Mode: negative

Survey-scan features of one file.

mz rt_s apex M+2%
388.060 202 1.5e2 -
548.969 202 1.0e2 -
304.773 206 5.8e1 -
308.775 206 5.6e1 -
250.935 207 4.1e1 -
303.775 208 4.6e1 -
385.064 209 1.1e3 -
512.947 209 8.2e1 -
135.039 209 6.8e1 -
191.026 210 4.7e2 -
602.909 210 9.1e1 -
456.995 210 8.8e1 -
702.821 210 7.8e1 -
248.933 210 4.5e1 -
755.181 211 4.4e2 -
146.894 211 4.0e1 -
305.775 212 5.7e1 -
302.775 213 6.4e1 -
306.774 216 6.5e1 -
521.185 218 1.7e2 -
739.187 222 1.6e3 -
306.778 222 5.8e1 -
304.776 223 7.1e1 -
514.151 224 2.1e2 -
583.185 225 2.9e2 -
422.047 225 2.2e2 -
375.133 225 1.9e2 -
365.132 225 1.4e2 -
593.104 225 8.0e1 -
389.114 227 9.6e1 -
676.037 227 4.2e1 -
537.181 230 4.8e1 -
231.060 232 4.7e2 -
478.052 233 1.0e3 -
479.051 233 7.5e2 -
509.043 233 1.7e2 -
602.924 233 9.3e1 -
505.035 234 2.6e2 -
863.151 234 2.6e2 -
529.991 234 2.1e2 -
